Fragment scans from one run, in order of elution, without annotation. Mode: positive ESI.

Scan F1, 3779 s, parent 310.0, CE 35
mz = np.array([139.0, 213.9, 251.8, 263.7, 268.7, 273.7, 281.8, 288.9, 289.7, 292.1, 293.2, 298.2, 309.6])
h = np.array([0.01, 0.01, 0.01, 0.01, 0.01, 0.01, 0.01, 0.01, 0.01, 0.01, 0.01, 0.01, 1.00])

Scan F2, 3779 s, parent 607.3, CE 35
mz = np.array([607.0])
h = np.array([1.00])

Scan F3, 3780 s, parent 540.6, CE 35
mz = np.array([326.9, 522.8, 534.7])
h = np.array([0.13, 0.18, 1.00])

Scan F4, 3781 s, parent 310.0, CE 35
mz = np.array([166.9, 221.8, 235.9, 252.0, 263.8, 265.8, 267.7, 268.7, 273.8, 281.8, 290.0, 290.8, 291.8, 292.9, 300.4, 309.6])
h = np.array([0.01, 0.01, 0.01, 0.01, 0.01, 0.01, 0.01, 0.01, 0.01, 0.01, 0.01, 0.01, 0.01, 0.01, 0.01, 1.00])

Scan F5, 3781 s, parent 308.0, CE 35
mz = np.array([169.9, 193.8, 207.8, 220.8, 222.8, 249.8, 261.1, 266.8, 279.8, 287.0, 287.7, 289.9, 290.9, 307.6])
h = np.array([0.01, 0.01, 0.01, 0.01, 0.01, 0.01, 0.01, 0.01, 0.01, 0.01, 0.01, 0.01, 0.01, 1.00])

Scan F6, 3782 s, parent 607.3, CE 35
mz = np.array([607.0])
h = np.array([1.00])

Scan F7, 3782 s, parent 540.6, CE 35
mz = np.array([326.8, 522.8, 534.7])
h = np.array([0.10, 0.15, 1.00])

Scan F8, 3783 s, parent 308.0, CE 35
mz = np.array([307.7])
h = np.array([1.00])

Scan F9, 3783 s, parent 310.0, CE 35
mz = np.array([141.0, 151.0, 181.9, 238.8, 263.8, 265.9, 282.9, 289.0, 289.9, 291.9, 292.9, 298.2, 309.7])
h = np.array([0.01, 0.01, 0.01, 0.01, 0.01, 0.01, 0.01, 0.01, 0.01, 0.01, 0.01, 0.01, 1.00])

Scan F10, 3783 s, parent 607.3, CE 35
mz = np.array([607.0])
h = np.array([1.00])

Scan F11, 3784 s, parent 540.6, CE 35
mz = np.array([326.9, 522.8, 534.7, 535.6])
h = np.array([0.12, 0.17, 1.00, 0.04])

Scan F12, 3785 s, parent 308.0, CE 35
mz = np.array([165.9, 202.0, 235.1, 249.9, 253.9, 264.0, 266.7, 272.7, 279.8, 281.7, 287.9, 290.0, 290.9, 307.6])
h = np.array([0.01, 0.01, 0.01, 0.01, 0.01, 0.01, 0.01, 0.01, 0.01, 0.01, 0.01, 0.01, 0.01, 1.00])

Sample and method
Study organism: Solanum lycopersicum
Mass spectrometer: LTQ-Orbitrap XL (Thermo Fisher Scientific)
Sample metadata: dev stage: stage 3 fruit; organism: Solanum lycopersicum; tissue: fruit; ecotype: Micro-Tom; cultivar: Micro-Tom
Project: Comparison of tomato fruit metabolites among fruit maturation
